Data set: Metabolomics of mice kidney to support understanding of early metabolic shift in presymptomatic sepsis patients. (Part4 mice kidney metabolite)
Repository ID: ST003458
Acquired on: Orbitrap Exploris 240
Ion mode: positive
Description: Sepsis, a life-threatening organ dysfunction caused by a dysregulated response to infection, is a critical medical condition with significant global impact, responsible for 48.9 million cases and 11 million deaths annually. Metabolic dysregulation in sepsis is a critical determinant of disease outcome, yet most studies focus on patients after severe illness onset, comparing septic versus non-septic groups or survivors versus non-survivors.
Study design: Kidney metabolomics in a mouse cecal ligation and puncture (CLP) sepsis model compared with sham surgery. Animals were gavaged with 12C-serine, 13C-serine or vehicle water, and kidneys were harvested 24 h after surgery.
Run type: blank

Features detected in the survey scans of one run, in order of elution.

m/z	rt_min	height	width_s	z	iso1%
521.773	10.95	7.7e4	16	-	-
471.796	10.95	6.9e4	10	-	-
584.437	10.96	2.8e5	6	1	30
776.573	10.96	2.0e5	5	1	54
514.377	10.96	1.0e5	6	-	-
149.961	10.96	8.1e4	27	-	-
246.178	10.96	6.3e4	8	-	-
397.304	10.97	1.1e5	5	-	-
244.191	10.97	7.2e4	5	-	-
143.070	10.97	6.8e4	13	-	-
193.159	10.97	6.1e4	7	-	-
632.278	10.97	5.3e4	5	-	-
468.290	10.98	1.1e5	5	-	-
521.829	10.98	8.9e4	8	-	-
397.272	10.98	6.3e4	7	-	-
732.547	11.00	3.4e5	5	1	37
469.295	11.00	1.2e5	13	-	-
144.102	11.00	7.0e4	4	-	-
142.086	11.00	6.0e4	9	-	-
89.964	11.00	5.9e4	9	-	-
184.133	11.00	5.5e4	5	-	-
540.411	11.01	2.8e5	5	1	32
584.473	11.01	2.0e5	5	1	40
664.427	11.01	1.5e5	3	-	-
249.206	11.01	7.3e4	7	-	-
507.319	11.02	5.6e5	7	2	66
688.521	11.02	5.0e5	5	1	39
237.221	11.02	1.9e5	5	-	-
136.990	11.02	8.2e4	11	-	-
760.542	11.02	7.9e4	4	-	-
135.117	11.02	7.8e4	49	-	-
470.812	11.02	7.1e4	12	-	-
70.073	11.02	6.4e4	10	-	-
187.096	11.02	5.5e4	7	-	-
255.232	11.03	4.7e5	6	-	-
242.248	11.03	1.2e5	4	-	-
492.364	11.03	1.2e5	5	-	-
277.214	11.03	8.4e4	5	-	-
631.393	11.03	7.8e4	3	-	-
287.149	11.03	6.6e4	17	-	-
485.306	11.04	3.9e5	5	1	20
168.102	11.04	6.8e4	7	-	-
368.425	11.05	3.3e5	79	-	-
952.577	11.05	2.4e5	5	1	61
461.363	11.05	8.8e4	20	-	-
440.869	11.05	7.9e4	12	-	-
129.055	11.05	7.8e4	3	-	-
491.309	11.05	7.7e4	10	-	-
144.983	11.05	7.1e4	9	-	-
255.158	11.05	6.8e4	6	-	-
496.385	11.06	2.2e5	6	1	37
286.274	11.06	1.0e5	9	-	-
197.154	11.06	6.4e4	8	-	-
257.248	11.06	6.2e4	3	-	-
471.796	11.06	5.9e4	5	-	-
716.516	11.07	1.4e5	5	-	-
708.457	11.07	1.1e5	3	-	-
365.303	11.07	9.2e4	48	-	-
628.500	11.07	9.1e4	3	-	-
281.912	11.07	8.3e4	30	-	-
377.326	11.07	8.2e4	10	-	-
113.132	11.08	8.6e4	12	-	-
439.381	11.08	7.0e4	9	-	-
908.553	11.09	3.1e5	6	1	66
71.086	11.09	2.4e5	19	-	-
452.358	11.09	1.4e5	12	-	-
790.585	11.09	9.2e4	3	-	-
422.327	11.09	9.2e4	8	-	-
150.112	11.09	6.1e4	7	-	-
672.490	11.10	1.8e5	6	-	-
150.027	11.10	1.3e5	23	-	-
463.293	11.10	1.2e5	5	2	62
296.899	11.10	8.9e4	29	-	-
804.489	11.10	8.1e4	8	-	-
793.594	11.10	6.1e4	9	-	-
312.363	11.12	1.8e5	10	-	-
426.325	11.12	8.1e4	5	-	-
96.044	11.12	7.9e4	32	-	-
121.101	11.12	7.9e4	22	-	-
864.526	11.13	4.1e5	5	1	52
429.241	11.13	2.1e5	10	-	-
358.368	11.13	2.0e5	5	-	-
163.075	11.13	8.6e4	11	-	-
199.133	11.13	7.3e4	6	-	-
514.377	11.13	7.3e4	7	-	-
154.123	11.13	6.0e4	4	-	-
628.464	11.14	2.2e5	6	1	39
535.336	11.14	8.8e4	16	-	-
243.195	11.14	8.0e4	58	-	-
127.075	11.14	7.2e4	60	-	-
543.842	11.15	9.2e4	10	-	-
600.698	11.15	7.3e4	27	-	-
402.358	11.15	6.1e4	9	-	-
521.829	11.16	9.2e4	8	-	-
255.158	11.16	6.8e4	20	-	-
185.154	11.16	6.6e4	29	-	-
291.195	11.16	6.4e4	11	-	-
144.102	11.16	6.3e4	12	-	-
820.500	11.17	4.7e5	6	1	55
167.034	11.17	9.3e4	7	-	-
